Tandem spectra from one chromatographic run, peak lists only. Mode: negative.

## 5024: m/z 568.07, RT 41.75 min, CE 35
Peak m/z	INTENSITY
206.98	1975
218.81	285
304.11	1505
347.95	10000
359.21	262
432.88	375
484.85	279
498.80	388
500.21	212
501.01	587
508.76	209
521.56	446
522.60	518
550.09	246

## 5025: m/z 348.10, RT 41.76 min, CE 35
Peak m/z	INTENSITY
206.98	10000
208.01	947
290.86	2786
292.07	266
292.99	757
304.06	9722
305.07	1924
306.09	392

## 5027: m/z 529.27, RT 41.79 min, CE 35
Peak m/z	INTENSITY
161.04	920
178.89	3386
189.14	513
218.99	273
232.27	295
247.10	1087
265.22	377
347.62	265
409.24	1591
427.19	10000
428.22	1140
460.79	7598
461.96	1020
464.45	332
470.68	3369
471.68	522
472.80	1078
481.64	1136
483.19	1693
484.03	940
485.06	1086
496.93	277

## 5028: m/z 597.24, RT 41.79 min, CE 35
Peak m/z	INTENSITY
460.84	315
466.98	750
508.95	1259
528.47	269
529.22	843
530.20	302
550.25	891
550.96	10000
552.08	2385

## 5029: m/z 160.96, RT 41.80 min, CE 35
Peak m/z	INTENSITY
92.90	287
96.82	393
113.03	906
115.05	187
115.91	510
124.92	8506
127.08	821
160.86	10000

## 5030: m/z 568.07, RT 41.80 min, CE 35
Peak m/z	INTENSITY
207.01	1439
304.11	1411
347.74	10000
485.29	238
498.85	306
500.51	295
521.13	397
521.96	325
523.05	361
525.23	215

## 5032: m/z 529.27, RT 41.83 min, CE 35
Peak m/z	INTENSITY
161.11	815
178.95	5347
179.90	569
189.21	382
247.13	2686
248.37	657
393.00	394
409.35	831
423.93	376
427.14	10000
428.17	2186
460.04	1224
460.87	5376
461.94	628
469.97	507
470.77	1410
472.92	525
481.76	988
482.93	465
483.77	614
484.96	1255
510.71	443

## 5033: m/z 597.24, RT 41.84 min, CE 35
Peak m/z	INTENSITY
466.89	977
508.92	1164
509.97	309
528.27	211
529.23	550
550.92	10000
551.95	1628

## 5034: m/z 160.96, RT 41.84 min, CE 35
Peak m/z	INTENSITY
84.85	278
88.77	317
100.87	127
113.00	742
124.91	3381
125.93	652
126.90	366
130.89	1315
131.89	620
144.99	164
160.97	10000

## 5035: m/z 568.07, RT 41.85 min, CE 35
Peak m/z	INTENSITY
207.03	2113
218.92	298
304.17	1749
325.08	224
347.83	10000
349.01	387
500.51	591
510.86	337
521.07	742
521.98	241
523.04	665
525.20	283

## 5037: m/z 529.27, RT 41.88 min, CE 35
Peak m/z	INTENSITY
161.00	709
178.93	4771
219.73	278
247.21	1573
248.25	814
347.89	643
403.87	325
409.24	419
427.09	10000
428.15	1516
459.86	1587
460.79	4966
461.79	1283
470.13	601
470.79	1041
471.82	282
481.65	811
482.98	667
484.00	456
485.01	1251
509.50	264
511.27	295

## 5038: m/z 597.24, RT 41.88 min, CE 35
Peak m/z	INTENSITY
466.90	1110
467.91	242
508.91	1750
509.93	250
529.07	783
530.25	223
550.35	1505
550.98	10000
551.97	2021

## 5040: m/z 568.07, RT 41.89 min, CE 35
Peak m/z	INTENSITY
207.12	1912
218.87	265
304.14	1831
347.82	10000
416.18	227
432.01	216
500.70	307
520.55	316
521.41	326
523.02	811
549.02	378

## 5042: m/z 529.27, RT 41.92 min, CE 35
Peak m/z	INTENSITY
160.90	518
178.92	5244
188.96	473
247.15	2126
248.18	316
265.22	493
348.01	539
392.96	493
427.11	10000
428.15	1686
459.91	1368
460.84	6489
461.82	838
469.17	429
469.99	590
470.90	1952
471.85	930
472.98	734
481.89	1383
482.88	1156
484.80	831
511.59	332

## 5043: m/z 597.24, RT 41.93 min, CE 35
Peak m/z	INTENSITY
466.91	1047
508.95	1542
509.84	291
529.04	387
550.87	10000
551.94	1639

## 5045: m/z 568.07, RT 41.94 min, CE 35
Peak m/z	INTENSITY
207.09	1353
218.82	280
304.06	2363
347.82	10000
348.91	499
488.19	212
500.43	245
508.99	233
520.93	554
521.82	475
522.80	808

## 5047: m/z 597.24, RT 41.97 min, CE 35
Peak m/z	INTENSITY
466.86	1037
467.76	206
508.99	1693
509.99	364
528.82	312
550.90	10000
551.89	1779

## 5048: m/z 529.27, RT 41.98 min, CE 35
Peak m/z	INTENSITY
160.97	1432
179.00	7070
247.11	1698
248.08	1387
294.76	537
392.79	476
427.08	5830
442.22	609
460.21	4333
460.87	10000
461.82	2196
467.51	596
469.05	627
469.79	2294
470.72	2495
471.85	527
473.04	2279
481.80	1610
482.74	3228
483.72	2379
484.73	916
511.77	630

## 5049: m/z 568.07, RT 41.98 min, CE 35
Peak m/z	INTENSITY
207.10	2053
218.85	275
304.08	1605
347.88	10000
432.93	228
483.98	224
484.73	208
498.62	414
499.26	407
500.02	340
500.92	276
520.88	1140
521.82	953
523.05	1394

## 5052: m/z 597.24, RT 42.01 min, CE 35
Peak m/z	INTENSITY
460.66	250
466.95	862
508.96	1799
509.95	300
528.67	423
529.48	327
550.82	10000
551.95	2235

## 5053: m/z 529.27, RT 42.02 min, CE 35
Peak m/z	INTENSITY
179.01	2678
247.15	1381
248.08	493
280.21	538
285.84	438
347.78	1378
407.20	626
427.08	3010
460.23	4932
460.89	10000
461.71	615
462.98	630
468.91	515
469.86	1919
470.90	3826
473.01	1284
482.74	3914
483.83	2000
484.77	770
486.91	623
492.83	497
510.01	441

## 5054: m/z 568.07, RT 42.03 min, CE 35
Peak m/z	INTENSITY
207.03	1896
218.91	347
304.07	2230
347.81	10000
348.97	677
485.22	203
521.01	2291
521.94	642
523.12	1149
550.92	295

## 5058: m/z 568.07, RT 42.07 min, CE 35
Peak m/z	INTENSITY
207.07	1766
304.10	1494
345.01	285
347.77	10000
348.79	251
432.80	327
485.23	258
499.51	245
501.03	246
510.75	300
521.04	1168
521.94	778
522.85	643

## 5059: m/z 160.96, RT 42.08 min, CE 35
Peak m/z	INTENSITY
58.96	203
89.00	316
92.99	392
114.83	224
124.98	5840
130.87	170
132.97	365
134.78	187
160.92	10000

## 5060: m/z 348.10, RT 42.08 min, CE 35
Peak m/z	INTENSITY
207.02	10000
208.01	1440
290.89	2896
291.93	297
292.88	372
304.01	9893
305.04	2131
306.05	260

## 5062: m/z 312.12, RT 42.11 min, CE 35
Peak m/z	INTENSITY
133.01	265
133.92	390
135.01	5693
135.97	511
147.94	1165
148.92	340
174.90	428
176.02	1396
176.95	1523
177.96	10000
179.01	1185
190.06	523
191.09	411
192.06	297
242.78	2069
253.06	338
254.10	210
270.07	1296
271.11	380
297.02	8613
298.07	1854

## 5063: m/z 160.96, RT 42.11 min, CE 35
Peak m/z	INTENSITY
114.98	367
116.01	767
117.05	552
125.01	5605
125.90	348
130.88	364
144.16	764
160.99	10000

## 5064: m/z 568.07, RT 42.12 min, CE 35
Peak m/z	INTENSITY
206.99	2458
218.97	467
304.02	1198
347.82	10000
348.85	409
481.17	213
485.29	284
508.77	382
510.79	281
521.10	1222
522.11	428
522.97	709

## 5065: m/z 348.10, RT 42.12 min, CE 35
Peak m/z	INTENSITY
206.91	9980
207.95	1379
290.94	2477
292.90	452
304.05	10000
305.01	2008

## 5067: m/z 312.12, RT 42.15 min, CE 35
Peak m/z	INTENSITY
135.03	5459
136.13	435
147.90	1538
148.93	308
175.02	450
176.04	1259
176.96	1149
177.98	10000
179.08	864
190.08	499
190.94	449
242.89	1206
253.09	598
254.00	266
270.10	1194
295.94	253
297.00	7778
297.99	1454

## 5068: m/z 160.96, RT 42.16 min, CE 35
Peak m/z	INTENSITY
85.90	400
89.05	804
96.67	371
114.85	202
125.05	4929
125.91	518
130.09	233
130.86	521
131.98	266
142.19	166
147.03	216
161.00	10000

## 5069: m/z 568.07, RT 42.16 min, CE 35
Peak m/z	INTENSITY
207.00	2150
304.07	1361
347.87	10000
348.86	527
484.23	253
485.15	553
500.01	468
507.19	304
510.98	336
520.84	1251
521.60	420
522.92	1074
532.22	249

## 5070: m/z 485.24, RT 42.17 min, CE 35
Peak m/z	INTENSITY
143.01	265
179.02	1182
203.11	313
221.02	1556
247.11	388
248.31	254
261.16	370
265.29	783
281.13	395
294.01	290
323.14	327
348.36	319
349.03	766
416.01	6958
416.79	2739
417.79	1176
427.03	1851
427.99	403
437.88	10000
438.95	2380
439.94	1071

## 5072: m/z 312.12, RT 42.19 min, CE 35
Peak m/z	INTENSITY
133.01	344
134.95	6250
136.06	567
148.05	1631
149.07	601
175.00	485
176.08	1669
177.00	1913
177.98	10000
178.98	1002
190.08	446
191.05	739
238.93	228
242.78	1271
253.07	764
254.20	304
270.15	1160
271.05	406
296.97	8633
298.13	1287
312.24	253

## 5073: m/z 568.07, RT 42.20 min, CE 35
Peak m/z	INTENSITY
206.96	2515
218.93	569
304.04	1880
347.81	10000
432.67	240
484.90	653
500.83	355
508.87	382
510.85	285
521.10	744
522.05	559
523.01	483
548.36	218
550.07	352

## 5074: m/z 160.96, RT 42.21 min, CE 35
Peak m/z	INTENSITY
88.98	132
98.97	164
101.11	146
104.98	167
112.85	585
116.87	254
124.88	2803
125.91	334
130.97	627
140.78	131
160.84	10000

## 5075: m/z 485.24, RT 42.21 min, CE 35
Peak m/z	INTENSITY
179.06	881
220.91	256
247.21	767
248.26	242
265.15	208
281.33	213
323.01	350
348.35	437
348.97	503
416.02	6279
416.90	2405
417.98	825
427.01	729
437.84	10000
438.87	1840
440.04	812
455.22	206
469.23	228

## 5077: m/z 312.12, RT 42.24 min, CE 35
Peak m/z	INTENSITY
133.09	220
135.03	5293
136.05	531
147.98	988
148.99	450
175.21	278
175.97	1232
176.95	1313
177.93	10000
178.88	925
189.95	397
190.93	285
191.99	292
239.10	225
242.85	726
253.02	600
270.19	802
296.13	524
297.04	6348
298.05	1190

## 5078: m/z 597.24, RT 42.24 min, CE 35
Peak m/z	INTENSITY
460.70	286
466.87	1517
468.01	224
509.01	1564
510.01	302
550.82	10000
551.91	1738

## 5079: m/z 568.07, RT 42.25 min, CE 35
Peak m/z	INTENSITY
206.90	1625
219.02	461
304.01	2156
347.76	10000
348.70	557
359.17	422
414.63	260
498.85	491
500.74	342
508.74	832
521.02	418
521.67	891
523.06	567
523.99	287
535.12	203
536.61	244
544.23	288
549.23	215

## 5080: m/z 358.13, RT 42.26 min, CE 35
Peak m/z	INTENSITY
288.81	3215
289.83	246
290.89	406
298.87	274
312.07	10000
313.00	214

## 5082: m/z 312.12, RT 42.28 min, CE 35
Peak m/z	INTENSITY
133.04	263
134.32	379
134.98	4856
136.08	569
147.98	1223
148.98	280
174.88	329
175.99	1691
177.03	1313
178.01	10000
179.06	891
190.00	578
191.07	484
242.85	743
253.07	599
254.17	220
270.14	1320
296.04	289
297.10	7861
298.13	1055

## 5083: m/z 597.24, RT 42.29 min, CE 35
Peak m/z	INTENSITY
466.93	1030
468.02	350
508.94	1676
509.94	338
550.82	10000
551.94	1521

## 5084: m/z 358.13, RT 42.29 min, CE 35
Peak m/z	INTENSITY
288.82	2986
289.82	339
290.83	560
298.95	239
312.06	10000

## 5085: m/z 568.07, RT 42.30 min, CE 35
Peak m/z	INTENSITY
206.95	3005
219.03	642
304.08	1090
305.11	359
324.95	218
347.97	10000
359.32	243
432.75	205
483.76	231
498.90	745
499.98	260
500.69	294
521.11	500
523.23	257

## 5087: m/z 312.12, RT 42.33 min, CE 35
Peak m/z	INTENSITY
133.05	422
134.94	5283
135.93	659
147.97	1114
149.05	364
174.87	230
175.97	1560
176.91	1553
177.93	10000
179.04	1008
190.09	589
191.05	372
242.81	831
253.04	358
254.03	247
270.09	1091
271.12	253
296.32	478
297.03	7798
298.09	1646

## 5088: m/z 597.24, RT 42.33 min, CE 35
Peak m/z	INTENSITY
466.87	1292
467.90	261
508.94	1967
509.95	281
550.87	10000
551.84	1581

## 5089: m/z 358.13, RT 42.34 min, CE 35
Peak m/z	INTENSITY
288.79	1981
290.82	365
312.06	10000
312.81	265

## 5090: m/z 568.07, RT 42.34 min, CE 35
Peak m/z	INTENSITY
207.09	1812
218.82	296
270.22	258
304.13	1736
324.76	222
347.79	10000
359.26	424
432.56	248
484.53	343
499.96	214
521.27	552
522.41	273
549.05	343

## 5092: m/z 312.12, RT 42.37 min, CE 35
Peak m/z	INTENSITY
133.02	362
133.96	297
134.94	5591
136.04	502
147.99	1223
148.99	420
160.01	262
175.15	214
175.96	1675
176.89	1225
177.96	10000
179.11	966
189.98	479
191.03	506
192.03	201
242.81	646
253.09	446
254.11	218
270.05	1595
297.01	8594
298.15	1409

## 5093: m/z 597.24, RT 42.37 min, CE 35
Peak m/z	INTENSITY
466.90	1383
467.94	222
508.88	1898
510.06	312
550.87	10000
551.94	1709

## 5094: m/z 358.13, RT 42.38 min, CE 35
Peak m/z	INTENSITY
288.78	2487
290.81	460
312.03	10000

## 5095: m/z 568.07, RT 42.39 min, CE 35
Peak m/z	INTENSITY
207.02	1981
219.03	261
304.08	1112
347.91	10000
349.02	274
484.57	379
498.68	476
499.79	418
500.86	324
520.83	458
521.83	497
548.79	247

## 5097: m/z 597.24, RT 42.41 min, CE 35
Peak m/z	INTENSITY
466.94	1050
508.90	1626
509.95	316
550.88	10000
552.00	1281

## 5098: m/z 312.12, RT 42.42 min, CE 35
Peak m/z	INTENSITY
133.05	310
134.16	380
134.99	4224
136.14	379
148.05	1091
149.03	275
149.96	224
175.06	254
175.96	1049
176.95	1277
177.96	10000
179.00	859
190.00	298
190.95	429
191.92	227
242.79	565
252.91	523
254.15	251
270.05	961
296.37	585
297.02	6567
298.15	1339

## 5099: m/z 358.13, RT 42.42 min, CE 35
Peak m/z	INTENSITY
288.86	2240
289.88	247
290.90	453
312.09	10000
312.80	265

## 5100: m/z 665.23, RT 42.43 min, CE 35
Peak m/z	INTENSITY
282.16	1077
308.73	766
348.90	1207
349.90	1023
350.85	955
379.22	1257
407.48	753
441.88	941
528.83	6587
535.23	986
575.15	3684
596.05	7354
596.91	4790
597.75	2159
603.28	3674
604.21	1266
607.69	1599
618.81	10000
619.71	1212
622.35	1024
623.42	739
631.01	1799

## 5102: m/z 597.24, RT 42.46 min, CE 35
Peak m/z	INTENSITY
466.89	1353
467.91	214
508.95	1814
510.02	334
550.88	10000
551.97	1298

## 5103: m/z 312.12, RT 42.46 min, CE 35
Peak m/z	INTENSITY
132.84	310
133.89	247
135.02	4883
136.07	432
147.94	1165
149.02	312
174.98	317
175.96	1476
177.00	1542
178.02	10000
179.01	865
189.99	283
191.05	399
192.06	226
242.75	883
253.07	607
270.05	1226
271.08	271
295.98	427
297.01	7852
298.00	1317

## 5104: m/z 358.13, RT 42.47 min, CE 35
Peak m/z	INTENSITY
288.77	4329
289.96	341
290.88	622
298.98	205
312.03	10000
312.99	437

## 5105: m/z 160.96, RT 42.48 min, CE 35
Peak m/z	INTENSITY
97.24	1324
100.83	273
112.99	293
124.96	3376
134.09	344
160.90	10000

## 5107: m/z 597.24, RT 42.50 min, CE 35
Peak m/z	INTENSITY
466.87	1136
468.03	222
508.97	1932
510.00	290
550.84	10000
551.83	1289

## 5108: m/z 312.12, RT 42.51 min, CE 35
Peak m/z	INTENSITY
132.86	232
134.15	323
134.98	5366
136.08	470
148.01	1416
149.04	407
174.98	484
176.06	1229
176.94	1652
177.96	10000
178.95	1150
189.98	304
190.90	324
242.82	1635
253.07	425
254.12	274
270.05	819
296.04	324
296.99	7891
298.06	1401
